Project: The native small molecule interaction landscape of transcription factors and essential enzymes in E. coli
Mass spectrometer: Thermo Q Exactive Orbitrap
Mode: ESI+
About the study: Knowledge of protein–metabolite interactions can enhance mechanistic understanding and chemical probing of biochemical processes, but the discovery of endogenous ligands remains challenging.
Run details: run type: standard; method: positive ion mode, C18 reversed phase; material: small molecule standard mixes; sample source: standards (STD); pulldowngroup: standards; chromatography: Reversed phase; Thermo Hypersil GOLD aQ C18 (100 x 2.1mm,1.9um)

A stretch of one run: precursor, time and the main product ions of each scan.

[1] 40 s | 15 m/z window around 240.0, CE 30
(61.0113,50), (72.9377,56), (84.9602,658), (102.9704,80), (157.0109,76), (162.9734,171), (166.9952,73), (168.9170,58),
(180.8880,125), (180.9840,673), (185.0057,209), (186.9276,269), (196.9321,72), (197.8906,83), (198.9946,134), (206.8875,40),
(208.8828,267), (215.9013,84), (224.8982,125), (224.9269,226), (226.8933,999), (236.8774,79)

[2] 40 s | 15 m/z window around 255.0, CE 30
(61.0114,61), (72.9376,37), (79.0218,41), (89.9403,62), (90.9482,37), (117.0548,45), (134.9560,343), (136.0616,999),
(137.0658,47), (150.9510,362), (152.9665,249), (168.9614,124), (178.9457,424), (194.9608,48), (196.9563,650), (197.9586,39),
(252.1090,38)

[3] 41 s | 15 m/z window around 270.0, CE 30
(51.9407,136), (55.9351,159), (61.0114,269), (62.0192,311), (72.9378,124), (79.0218,176), (90.9482,145), (180.8880,199),
(194.9900,294), (195.9487,238), (197.8912,128), (208.8828,378), (208.9549,164), (213.9591,120), (218.8679,177), (224.8987,115),
(224.9270,317), (226.8933,999), (236.8781,209), (254.8882,299), (264.8728,274), (264.9124,183)

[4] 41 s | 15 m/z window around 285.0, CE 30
(61.0114,216), (62.0192,66), (79.0219,34), (150.9510,73), (196.9323,166), (196.9543,43), (208.8829,46), (209.9643,109),
(222.9326,49), (222.9586,37), (224.9271,999), (225.9295,37), (226.8935,94), (227.9749,41), (240.9394,37), (242.9382,33),
(254.9198,108), (264.8727,43), (274.9098,111), (282.8831,50), (282.9342,45), (284.9302,736)

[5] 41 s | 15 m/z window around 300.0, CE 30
(61.0114,899), (62.0192,530), (79.0217,393), (150.9510,514), (168.9615,244), (178.9456,238), (192.9620,658), (193.9707,290),
(196.9323,304), (196.9564,267), (213.8856,368), (218.8687,215), (223.9433,302), (224.9271,999), (225.8853,675), (226.8934,490),
(227.9408,324), (234.9878,731), (236.8775,239), (237.9594,565), (254.8883,346), (284.9299,697)

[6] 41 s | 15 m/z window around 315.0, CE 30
(61.0114,336), (62.0191,183), (79.0217,234), (84.9602,291), (134.9560,243), (150.9510,424), (152.9666,203), (168.9614,167),
(178.9458,324), (192.9104,183), (196.9563,373), (215.9939,890), (217.9921,431), (224.9270,482), (225.8851,177), (226.8931,230),
(248.8997,205), (252.9219,160), (266.9113,259), (280.8881,145), (284.9301,188), (314.0304,999)

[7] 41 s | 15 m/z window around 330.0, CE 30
(61.0114,256), (62.0192,129), (72.9377,134), (79.0217,270), (90.9483,132), (134.9560,726), (150.9510,872), (152.9665,546),
(168.9614,346), (178.9458,781), (196.9564,999), (208.8829,381), (224.9268,117), (226.8932,832), (236.8776,154), (254.8880,351),
(264.8725,922), (282.8830,978), (286.8720,128), (296.8564,143), (314.8667,401), (324.8779,134)

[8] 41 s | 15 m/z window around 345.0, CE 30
(61.0113,859), (62.0192,616), (77.0422,522), (79.0217,806), (91.0579,650), (93.0371,745), (136.0619,373), (150.9509,670),
(152.9666,499), (178.9462,450), (178.9710,386), (196.9565,979), (224.9272,346), (226.8933,999), (254.8880,375), (264.8722,481),
(268.9112,390), (282.8833,848), (312.9002,430), (329.3224,823), (330.9110,760), (342.8865,448)

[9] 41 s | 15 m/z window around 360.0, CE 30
(55.9351,234), (61.0114,774), (62.0192,710), (79.0217,656), (150.9507,567), (152.9668,235), (168.9612,319), (178.9458,373),
(196.9565,486), (226.8933,478), (254.8879,289), (274.9091,748), (282.8821,307), (284.8949,263), (302.9035,999), (308.8060,253),
(314.8172,256), (314.8679,463), (326.8184,266), (336.8015,627), (344.9010,239), (352.8467,559)

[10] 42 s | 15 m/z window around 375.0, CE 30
(61.0114,595), (62.0192,380), (79.0218,472), (134.9559,315), (150.9510,978), (152.9664,393), (168.9615,470), (178.9460,578),
(196.9565,739), (213.8860,388), (225.8855,818), (226.8930,379), (236.8776,276), (254.8888,483), (268.8869,275), (296.8831,669),
(312.9005,514), (313.8844,746), (314.8644,251), (314.8953,999), (330.9111,257), (352.8467,735)

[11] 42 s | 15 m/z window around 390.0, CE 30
(61.0114,197), (62.0192,233), (79.0218,267), (84.9601,148), (134.9561,387), (149.0233,308), (150.9510,504), (152.9664,313),
(168.9615,241), (178.9458,795), (186.9276,204), (196.9564,999), (207.9916,122), (248.9007,134), (256.9599,241), (266.9107,162),
(308.9043,172), (314.8419,124), (324.0398,141), (332.8578,439), (334.8549,213), (336.8017,254)

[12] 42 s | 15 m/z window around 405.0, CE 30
(61.0113,109), (79.0216,120), (134.9561,422), (150.9510,544), (152.9666,271), (168.9613,174), (178.9459,513), (196.9563,652),
(208.8831,221), (226.8933,532), (236.8779,105), (254.8885,186), (264.8724,606), (282.8829,578), (314.8667,107), (322.8819,128),
(324.8760,999), (325.8777,112), (340.8948,284), (342.8867,786), (343.8875,103), (352.8466,186)

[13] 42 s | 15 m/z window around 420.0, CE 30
(51.9408,323), (57.0707,402), (61.0114,388), (62.0192,364), (71.0862,778), (79.0217,627), (85.1016,560), (127.1482,166),
(134.9562,191), (149.0233,795), (150.9510,309), (168.9619,187), (178.9458,220), (196.9563,244), (224.9268,198), (286.8707,287),
(296.8585,329), (308.8572,257), (314.8667,771), (352.8470,999), (370.8567,170), (384.8299,223)

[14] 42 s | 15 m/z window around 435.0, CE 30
(51.9407,205), (55.9352,173), (61.0114,250), (62.0192,441), (79.0218,597), (150.9512,239), (152.9667,173), (196.9564,258),
(250.0506,183), (297.8167,176), (308.8073,225), (313.9760,277), (314.8671,221), (318.7933,208), (336.8012,668), (341.8553,206),
(363.7870,303), (368.8920,219), (369.8487,305), (372.8690,386), (381.8004,999), (384.8307,209)

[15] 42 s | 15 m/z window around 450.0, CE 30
(51.9408,174), (61.0114,248), (62.0192,353), (79.0218,696), (84.9601,175), (149.0233,278), (150.9510,293), (196.9561,316),
(207.9911,221), (226.8930,173), (314.8660,239), (336.8029,198), (352.8462,274), (362.7988,229), (386.7939,326), (397.8453,198),
(414.7928,302), (418.7854,210), (422.7823,213), (424.7748,999), (425.7769,221), (444.8026,193)

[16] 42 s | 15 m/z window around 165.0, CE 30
(55.9351,39), (56.9429,44), (61.0114,297), (72.0814,36), (72.9377,92), (79.0217,34), (84.9602,944), (90.9481,112),
(97.0079,55), (102.9705,160), (104.9635,58), (120.9809,46), (122.9741,32), (132.9584,49), (139.0001,51), (141.0158,148),
(150.9509,49), (150.9687,39), (157.0108,999), (158.9536,33), (158.9898,35), (159.0068,49)

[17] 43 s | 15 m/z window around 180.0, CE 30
(56.9430,71), (61.0114,269), (71.9299,65), (72.9377,201), (79.0218,438), (84.9602,57), (89.9403,144), (90.9481,181),
(107.9505,70), (118.9428,70), (120.9406,79), (125.9610,52), (132.9603,50), (134.9560,710), (136.9524,84), (148.9555,59),
(150.9510,999), (151.9522,41), (152.9665,619), (154.9624,36), (168.9614,445), (178.9458,42)

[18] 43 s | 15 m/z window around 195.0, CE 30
(61.0114,365), (72.9378,177), (79.0218,242), (84.9602,133), (89.9404,138), (90.9482,225), (107.9507,71), (118.9429,78),
(125.0026,144), (134.9561,792), (136.9522,91), (141.0156,71), (150.9510,999), (152.9665,616), (157.0109,414), (166.9952,470),
(168.9614,387), (174.9847,72), (178.9458,292), (185.0058,686), (189.0007,72), (194.9900,352)

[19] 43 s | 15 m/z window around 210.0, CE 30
(61.0114,208), (62.0192,50), (72.9377,33), (79.0218,36), (90.9481,47), (134.9560,64), (139.0001,38), (150.9510,108),
(152.9665,51), (157.0109,999), (168.9613,53), (180.9613,46), (196.9323,69), (196.9562,38), (199.0031,35)

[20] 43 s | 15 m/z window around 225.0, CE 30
(61.0114,153), (62.0192,88), (84.9602,170), (137.0116,69), (157.0107,207), (158.0140,46), (158.9538,196), (159.0045,124),
(160.9514,147), (165.0064,184), (171.0263,106), (178.9708,60), (183.0171,46), (192.9106,95), (192.9619,241), (193.9695,48),
(196.9323,234), (210.9206,70), (219.0108,66), (222.9318,59), (222.9605,79), (224.9271,999)

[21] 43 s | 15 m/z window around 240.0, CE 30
(55.9351,43), (72.9377,42), (84.9602,330), (102.9706,51), (157.0109,37), (162.9735,86), (166.9951,35), (180.8879,112),
(180.9840,357), (185.0057,105), (186.9276,155), (196.9321,55), (197.8905,66), (198.8984,35), (198.9944,77), (206.8874,34),
(208.8828,265), (215.9012,79), (224.8981,132), (224.9269,221), (226.8933,999), (236.8776,80)

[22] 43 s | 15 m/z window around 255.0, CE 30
(61.0113,84), (72.9377,54), (79.0217,58), (89.9403,80), (90.9481,64), (117.0547,31), (134.9560,448), (136.0616,731),
(136.9521,34), (137.0658,44), (148.9557,37), (150.9510,542), (152.9665,367), (168.9614,208), (176.9499,38), (178.9458,651),
(179.9476,41), (180.9410,32), (194.9606,52), (196.9564,999), (197.9579,52), (198.9532,61)

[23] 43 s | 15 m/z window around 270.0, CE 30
(51.9408,106), (55.9352,133), (61.0114,124), (62.0192,128), (79.0217,98), (180.8879,190), (194.9902,111), (195.9490,113),
(197.8905,168), (208.8829,401), (208.9549,116), (215.9012,121), (218.8682,148), (219.8757,103), (224.8991,99), (224.9268,218),
(226.8934,999), (236.8778,242), (253.8808,134), (254.8881,342), (264.8726,320), (264.9133,128)

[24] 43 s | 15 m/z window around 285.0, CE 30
(51.9407,44), (55.9352,50), (61.0114,223), (62.0193,56), (150.9510,70), (196.9321,178), (208.8830,69), (209.9644,92),
(218.8678,47), (219.8756,44), (222.9317,58), (224.9270,999), (225.9298,45), (226.8936,152), (253.8806,48), (254.8878,55),
(254.9198,135), (264.8728,70), (274.9095,158), (282.8831,59), (284.8949,62), (284.9301,910)

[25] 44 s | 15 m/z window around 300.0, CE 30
(51.9408,214), (61.0114,739), (62.0192,458), (79.0218,300), (150.9510,451), (168.9614,200), (178.9460,257), (192.9623,460),
(196.9326,255), (196.9568,342), (208.8830,226), (213.8859,354), (218.8679,246), (224.9272,999), (225.8855,581), (226.8935,563),
(234.9881,561), (236.8777,234), (237.9596,352), (254.8885,390), (274.9090,211), (284.9300,653)

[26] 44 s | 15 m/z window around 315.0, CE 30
(61.0114,546), (62.0192,305), (79.0217,425), (84.9602,632), (134.9560,451), (150.9511,797), (152.9667,469), (168.9617,338),
(178.9459,776), (192.9109,403), (196.9563,999), (215.9941,894), (217.9923,405), (224.9271,917), (225.8850,305), (226.8935,500),
(248.9002,493), (252.9221,346), (266.9113,544), (284.9300,383), (308.8078,307), (314.0305,864)

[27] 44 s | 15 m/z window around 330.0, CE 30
(61.0114,192), (72.9378,155), (79.0217,198), (89.9403,126), (90.9482,124), (134.9560,719), (150.9510,959), (152.9666,464),
(168.9615,341), (178.9458,729), (196.9565,999), (208.8829,434), (224.9264,120), (226.8934,871), (236.8780,188), (254.8883,285),
(264.8726,879), (282.8831,949), (286.8718,166), (296.8564,156), (314.8670,380), (324.8795,145)

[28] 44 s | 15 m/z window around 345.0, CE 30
(51.9408,360), (61.0113,694), (62.0192,377), (77.0422,658), (79.0218,564), (91.0579,586), (93.0371,541), (134.9565,378),
(150.9510,614), (152.9664,535), (196.9566,999), (226.8934,868), (264.8722,435), (268.9116,446), (282.8836,797), (284.9064,385),
(302.9153,364), (312.9014,566), (324.8759,337), (329.3231,691), (330.9118,706), (342.8875,360)

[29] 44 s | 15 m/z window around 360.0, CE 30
(51.9408,348), (61.0114,618), (62.0192,498), (79.0218,587), (134.9558,310), (150.9510,515), (178.9461,295), (196.9565,444),
(226.8936,566), (254.8882,292), (264.8728,324), (274.9091,770), (285.8139,368), (302.9050,582), (308.8073,351), (314.8184,295),
(314.8670,598), (318.7909,274), (324.8788,273), (326.8173,318), (336.8019,999), (352.8471,806)

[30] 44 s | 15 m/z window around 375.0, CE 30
(51.9407,299), (61.0113,465), (62.0192,359), (79.0218,440), (134.9560,310), (150.9509,735), (152.9667,287), (168.9612,331),
(178.9457,510), (196.9564,717), (213.8857,296), (225.8853,634), (226.8936,452), (254.8887,393), (296.8840,579), (312.9007,576),
(313.8849,566), (314.8646,442), (314.8970,793), (330.9117,412), (352.8470,999), (368.8935,370)
